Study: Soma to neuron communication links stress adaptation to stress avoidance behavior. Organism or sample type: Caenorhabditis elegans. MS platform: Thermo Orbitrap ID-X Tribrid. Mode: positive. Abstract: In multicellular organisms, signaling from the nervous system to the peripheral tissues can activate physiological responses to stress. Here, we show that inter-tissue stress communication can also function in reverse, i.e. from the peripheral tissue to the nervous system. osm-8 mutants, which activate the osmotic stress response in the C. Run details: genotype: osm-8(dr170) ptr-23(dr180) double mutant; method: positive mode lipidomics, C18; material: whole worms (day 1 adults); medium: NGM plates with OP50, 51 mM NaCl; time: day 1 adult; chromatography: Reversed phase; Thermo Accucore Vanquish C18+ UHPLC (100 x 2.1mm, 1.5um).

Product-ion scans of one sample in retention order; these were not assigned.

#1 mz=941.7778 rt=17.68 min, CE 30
MAJOR (> 30 %): 158.0815; 218.1036; 275.7320; 184.0753

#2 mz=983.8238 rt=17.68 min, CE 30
MAJOR (> 30 %): 205.5973; 110.1277

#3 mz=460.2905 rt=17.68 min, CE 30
MAJOR (> 30 %): 159.0656; 119.0858; 383.3167; 88.1121; 102.1279; 298.7640 | MODERATE (10–30 %): 360.2436; 304.2562

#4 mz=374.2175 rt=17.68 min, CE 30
MAJOR (> 30 %): 88.1121; 59.0603; 74.0967; 319.0372; 171.8926; 145.9111; 113.9609

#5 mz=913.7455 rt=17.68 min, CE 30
MAJOR (> 30 %): 158.0812; 184.0747; 907.2468; 548.5698; 578.9919

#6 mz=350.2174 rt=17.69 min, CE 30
MAJOR (> 30 %): 55.4411; 72.0544; 114.2009; 53.6448; 80.0656

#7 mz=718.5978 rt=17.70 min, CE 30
MAJOR (> 30 %): 419.3160; 184.0734; 110.0843; 599.5011; 142.9122; 193.0711; 660.3786; 105.1385

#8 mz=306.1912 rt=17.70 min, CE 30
MAJOR (> 30 %): 87.5538; 190.5612; 53.6306; 133.9603

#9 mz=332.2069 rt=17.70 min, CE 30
MAJOR (> 30 %): 88.1119; 146.2320; 101.8917; 134.7116; 50.6676

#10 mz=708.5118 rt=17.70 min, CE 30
MAJOR (> 30 %): 495.2643; 607.3913; 551.3294; 663.4593 | MODERATE (10–30 %): 654.2463; 483.1223; 188.9954; 189.0147

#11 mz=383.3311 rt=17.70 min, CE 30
MAJOR (> 30 %): 383.3311 | MODERATE (10–30 %): 59.1537; 205.0897; 139.1901; 134.8905

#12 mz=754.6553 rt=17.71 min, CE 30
MAJOR (> 30 %): 356.7670; 734.4280; 81.6364; 93.1415

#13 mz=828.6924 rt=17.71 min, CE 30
MAJOR (> 30 %): 184.0732 | MODERATE (10–30 %): 250.2525 | MINOR (≤ 10 %): 251.2572; 632.6270; 238.2535; 252.2605

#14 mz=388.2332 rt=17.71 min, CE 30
MAJOR (> 30 %): 88.1119 | MODERATE (10–30 %): 102.1273

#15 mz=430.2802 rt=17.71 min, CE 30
MAJOR (> 30 %): 88.1120 | MODERATE (10–30 %): 260.8405; 63.0273; 69.0600

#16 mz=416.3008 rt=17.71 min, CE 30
MAJOR (> 30 %): 88.1121; 102.1281; 79.9548; 350.1844; 192.0221 | MODERATE (10–30 %): 196.0319

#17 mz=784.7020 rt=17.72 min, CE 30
MAJOR (> 30 %): 184.0742; 172.0609; 149.1325; 95.0852

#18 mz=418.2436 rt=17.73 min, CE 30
MAJOR (> 30 %): 88.1121; 71.2534 | MODERATE (10–30 %): 286.8696; 62.2311; 75.5253

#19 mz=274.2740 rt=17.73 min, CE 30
MAJOR (> 30 %): 274.2740 | MODERATE (10–30 %): 221.1165; 139.0070; 86.1099

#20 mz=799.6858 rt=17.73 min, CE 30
MAJOR (> 30 %): 88.1120; 184.0733; 250.2539; 251.2588 | MODERATE (10–30 %): 151.8315; 565.3248

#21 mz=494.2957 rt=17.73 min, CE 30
MAJOR (> 30 %): 102.1274; 74.0962; 59.0603; 88.1117; 222.2174; 66.9879

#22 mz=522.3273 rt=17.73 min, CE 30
MAJOR (> 30 %): 88.1121; 501.3136; 102.1273; 514.0722; 280.2892; 507.9329

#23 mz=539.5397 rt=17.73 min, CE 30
MAJOR (> 30 %): 89.0594; 133.0856; 88.1119; 514.3666; 71.9471; 67.0283

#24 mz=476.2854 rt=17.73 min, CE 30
MAJOR (> 30 %): 88.1117; 59.0604; 93.6382; 66.7937; 81.0525; 51.1850; 102.5139; 61.2257

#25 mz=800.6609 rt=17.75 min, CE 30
MAJOR (> 30 %): 184.0734; 113.0592 | MODERATE (10–30 %): 88.1125; 103.0227; 113.1143

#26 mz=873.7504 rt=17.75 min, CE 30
MAJOR (> 30 %): 250.2528; 184.0739; 847.1772; 240.8338; 317.9606

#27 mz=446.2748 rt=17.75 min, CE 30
MAJOR (> 30 %): 88.1120 | MODERATE (10–30 %): 102.1278; 136.8583; 96.9569

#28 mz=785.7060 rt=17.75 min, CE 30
MAJOR (> 30 %): 184.0736; 91.5489; 156.4939; 284.8448; 99.7947

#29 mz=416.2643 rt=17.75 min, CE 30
MAJOR (> 30 %): 88.1119 | MODERATE (10–30 %): 119.0848; 75.9852; 63.9618; 67.0453

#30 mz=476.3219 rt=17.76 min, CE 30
MAJOR (> 30 %): 88.1119; 59.0602; 102.1282; 69.0724

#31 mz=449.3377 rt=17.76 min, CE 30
MAJOR (> 30 %): 59.0604; 88.1119 | MODERATE (10–30 %): 359.4337; 66.9630

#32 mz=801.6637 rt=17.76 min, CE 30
MAJOR (> 30 %): 184.0733 | MINOR (≤ 10 %): 109.1014; 717.3040; 314.9168; 162.8690

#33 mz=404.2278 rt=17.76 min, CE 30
MAJOR (> 30 %): 88.1120 | MODERATE (10–30 %): 137.6227; 111.4804; 74.7768; 68.2139; 64.4108; 96.5240; 80.8511; 81.4568

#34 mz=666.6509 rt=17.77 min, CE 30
MAJOR (> 30 %): 250.2534; 102.1279; 142.0218; 302.8639; 554.9531

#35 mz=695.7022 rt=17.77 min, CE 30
MAJOR (> 30 %): 88.1119 | MINOR (≤ 10 %): 250.2526

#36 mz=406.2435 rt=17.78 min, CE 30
MAJOR (> 30 %): 88.1119; 116.6503; 352.1417; 67.6670; 98.5526 | MODERATE (10–30 %): 167.3115; 53.1498; 190.9883

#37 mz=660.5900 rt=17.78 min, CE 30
MAJOR (> 30 %): 660.5900 | MINOR (≤ 10 %): 73.3991

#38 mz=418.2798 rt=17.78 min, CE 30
MAJOR (> 30 %): 88.1119; 59.0602; 106.9872 | MODERATE (10–30 %): 79.8869

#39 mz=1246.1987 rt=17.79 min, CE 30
MAJOR (> 30 %): 250.2521 | MODERATE (10–30 %): 590.5876; 268.2623 | MINOR (≤ 10 %): 472.2487

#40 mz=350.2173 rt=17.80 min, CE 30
MAJOR (> 30 %): 318.9193; 55.1667; 122.6252; 99.3723; 57.9264

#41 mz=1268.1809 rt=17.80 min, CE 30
MAJOR (> 30 %): 630.5796; 660.5906 | MODERATE (10–30 %): 631.5838; 661.5991

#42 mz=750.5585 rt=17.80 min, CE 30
MAJOR (> 30 %): 88.1119 | MINOR (≤ 10 %): 750.5676; 242.4156; 552.2444

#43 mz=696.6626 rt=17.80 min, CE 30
MAJOR (> 30 %): 88.1119 | MINOR (≤ 10 %): 89.1151; 268.2662; 451.3372; 419.8160

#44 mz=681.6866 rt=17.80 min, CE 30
MAJOR (> 30 %): 74.0962; 382.3045; 381.2988 | MODERATE (10–30 %): 250.2550; 304.0573; 435.3678; 172.9373; 224.0946; 310.0333; 421.7411

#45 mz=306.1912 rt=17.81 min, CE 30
MAJOR (> 30 %): 119.4393; 88.5527; 175.2056; 66.6824; 100.8230; 212.8960

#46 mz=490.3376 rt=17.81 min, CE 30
MAJOR (> 30 %): 88.1118; 59.0603 | MODERATE (10–30 %): 102.1274; 207.9207

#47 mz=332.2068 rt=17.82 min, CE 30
MAJOR (> 30 %): 88.1119; 90.5127; 169.9508; 217.9631; 113.4663; 51.2021; 52.6002

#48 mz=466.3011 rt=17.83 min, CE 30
MAJOR (> 30 %): 55.3390; 107.0539

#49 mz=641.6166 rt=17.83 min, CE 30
MAJOR (> 30 %): 623.6154; 251.2572; 250.2528 | MODERATE (10–30 %): 269.2663; 383.3161; 286.2742; 268.2626; 252.2613; 605.6090; 496.0702; 209.7606; 175.0044; 268.2158; 562.2562

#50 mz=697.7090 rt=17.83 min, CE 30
MAJOR (> 30 %): 88.1119; 680.6557; 268.2631 | MODERATE (10–30 %): 81.3951

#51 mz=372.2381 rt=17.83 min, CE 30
MAJOR (> 30 %): 88.1121 | MODERATE (10–30 %): 102.1272; 186.6583; 135.7704; 238.3259; 119.5504; 55.8451

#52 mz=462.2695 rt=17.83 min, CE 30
MAJOR (> 30 %): 88.1120; 102.1276 | MODERATE (10–30 %): 169.0494; 59.0603

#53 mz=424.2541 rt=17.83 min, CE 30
MAJOR (> 30 %): 133.0861; 89.0594; 88.1123; 171.9797; 399.2969

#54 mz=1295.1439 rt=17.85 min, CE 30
MAJOR (> 30 %): 660.5924; 344.0163; 360.1028 | MODERATE (10–30 %): 454.2729; 139.1468; 137.1046; 142.0506

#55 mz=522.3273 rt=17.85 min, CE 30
MAJOR (> 30 %): 88.1123; 102.1281; 174.8833 | MODERATE (10–30 %): 291.0795; 239.8799

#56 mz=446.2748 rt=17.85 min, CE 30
MAJOR (> 30 %): 88.1115; 102.1284 | MODERATE (10–30 %): 60.8115; 214.7496

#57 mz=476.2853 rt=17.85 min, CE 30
MAJOR (> 30 %): 88.1120; 59.0603; 102.1278; 467.7293; 443.0184; 65.0487

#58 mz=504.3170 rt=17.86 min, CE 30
MAJOR (> 30 %): 88.1118 | MODERATE (10–30 %): 59.0604; 129.6121; 168.5954; 106.6848; 85.2940; 115.6602; 153.6852; 209.0690; 54.2912

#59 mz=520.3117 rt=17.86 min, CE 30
MAJOR (> 30 %): 88.1119; 102.1277; 479.9911; 59.0601; 504.9112

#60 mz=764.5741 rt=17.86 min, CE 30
MAJOR (> 30 %): 102.1276 | MINOR (≤ 10 %): 112.5400; 444.6092; 173.5344; 109.6557

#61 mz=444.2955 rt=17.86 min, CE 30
MAJOR (> 30 %): 88.1120; 406.9919; 59.0603 | MODERATE (10–30 %): 180.0423

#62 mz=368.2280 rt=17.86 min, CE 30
MAJOR (> 30 %): 88.1119; 224.7620; 51.2149; 229.3647; 150.2480; 205.5558; 56.7846; 52.5851

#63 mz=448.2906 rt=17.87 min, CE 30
MAJOR (> 30 %): 88.1118 | MODERATE (10–30 %): 74.0964; 446.7219; 65.9313

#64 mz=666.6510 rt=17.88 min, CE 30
MAJOR (> 30 %): 250.2543; 547.4662; 115.0044; 121.0210; 223.9220; 303.2527; 200.1049; 88.1123; 124.0530; 198.8929

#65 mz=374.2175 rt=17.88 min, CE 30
MAJOR (> 30 %): 88.1120; 74.0963; 59.0601; 83.9373; 269.8846

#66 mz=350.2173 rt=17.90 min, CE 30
MAJOR (> 30 %): 153.8468; 73.2567; 154.2228; 95.1980

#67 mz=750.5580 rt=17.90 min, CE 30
MAJOR (> 30 %): 88.1120 | MINOR (≤ 10 %): 184.0732; 615.6550; 561.0424

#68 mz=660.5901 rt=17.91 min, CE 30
MAJOR (> 30 %): 660.5975 | MODERATE (10–30 %): 308.9266; 124.5806; 378.6064

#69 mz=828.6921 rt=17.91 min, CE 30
MAJOR (> 30 %): 250.2525; 251.2566; 184.0736; 632.6245 | MODERATE (10–30 %): 238.2540; 252.2609; 239.2575; 269.2686; 631.6218; 650.6370; 620.6253 | MINOR (≤ 10 %): 634.6397; 268.2639; 633.6478

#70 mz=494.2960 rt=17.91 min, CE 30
MAJOR (> 30 %): 83.0854; 97.1013; 71.0855; 57.0699; 111.1168; 69.0697; 88.1120; 85.1009; 59.0604; 152.1813; 102.1279; 77.0665; 88.0998; 405.9599

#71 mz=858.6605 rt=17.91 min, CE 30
MAJOR (> 30 %): 184.0725; 722.1260; 369.2655; 175.2023; 209.1283

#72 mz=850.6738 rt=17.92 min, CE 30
MAJOR (> 30 %): 850.6729 | MINOR (≤ 10 %): 184.0734; 470.3073; 480.4596

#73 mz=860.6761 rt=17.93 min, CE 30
MAJOR (> 30 %): 184.0738; 121.1016; 123.1170; 725.0750; 846.4015

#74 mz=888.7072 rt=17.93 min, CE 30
MAJOR (> 30 %): 184.0751; 736.3077; 678.4888; 125.0742; 174.9025; 207.7847

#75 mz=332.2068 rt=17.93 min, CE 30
MAJOR (> 30 %): 88.1119; 79.2205; 59.3706; 300.9259; 81.2842; 197.5196; 261.6625; 149.8656; 146.4271; 75.7668

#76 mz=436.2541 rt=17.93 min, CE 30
MAJOR (> 30 %): 149.0232 | MODERATE (10–30 %): 167.0338; 71.0854 | MINOR (≤ 10 %): 430.1082

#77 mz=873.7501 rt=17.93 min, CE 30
MAJOR (> 30 %): 250.2523; 184.0726 | MODERATE (10–30 %): 630.6163; 354.8951; 393.1168

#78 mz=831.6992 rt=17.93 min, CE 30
MAJOR (> 30 %): 184.0731 | MODERATE (10–30 %): 251.2575 | MINOR (≤ 10 %): 250.2514; 87.8734

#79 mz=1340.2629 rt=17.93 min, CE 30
MAJOR (> 30 %): 378.7140; 547.5088

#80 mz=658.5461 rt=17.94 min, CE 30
MAJOR (> 30 %): 89.0596; 133.0863; 658.5486 | MODERATE (10–30 %): 177.1129; 459.2822; 553.1284; 305.8203; 247.9571; 75.0407

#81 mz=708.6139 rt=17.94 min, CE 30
MAJOR (> 30 %): 551.3300; 607.3904; 495.2679 | MODERATE (10–30 %): 663.4502; 570.4211; 496.2739

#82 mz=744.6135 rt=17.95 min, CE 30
MAJOR (> 30 %): 184.0736; 423.3402; 445.3272; 353.3044; 95.0851; 161.1328; 121.1002; 244.8653; 428.6577; 603.5430; 463.8037

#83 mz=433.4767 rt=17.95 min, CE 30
MAJOR (> 30 %): 59.0604; 88.1120; 83.0858; 97.1009; 71.0853 | MODERATE (10–30 %): 111.1169

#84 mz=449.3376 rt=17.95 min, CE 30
MAJOR (> 30 %): 59.0603; 88.1119 | MODERATE (10–30 %): 61.9031; 145.9596

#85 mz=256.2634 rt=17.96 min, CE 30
MAJOR (> 30 %): 256.2630 | MODERATE (10–30 %): 58.3194; 98.5029 | MINOR (≤ 10 %): 66.9164; 57.5201

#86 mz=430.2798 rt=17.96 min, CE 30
MAJOR (> 30 %): 88.1117; 102.1274 | MODERATE (10–30 %): 65.0658; 180.0657

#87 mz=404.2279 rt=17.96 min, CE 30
MAJOR (> 30 %): 88.1120 | MODERATE (10–30 %): 99.0439; 257.0367; 230.9108

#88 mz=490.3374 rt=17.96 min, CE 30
MAJOR (> 30 %): 88.1119 | MODERATE (10–30 %): 358.1723; 319.6597; 337.9154; 157.0373; 55.9670

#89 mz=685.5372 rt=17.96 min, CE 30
MAJOR (> 30 %): 685.5434; 83.2485; 272.9760; 98.6519

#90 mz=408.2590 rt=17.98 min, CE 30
MAJOR (> 30 %): 97.0645; 89.0601; 85.9623; 58.9268; 88.1116; 104.0839; 66.9743

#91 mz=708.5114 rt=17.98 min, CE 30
MAJOR (> 30 %): 551.3229; 495.2661; 607.3920; 663.4569
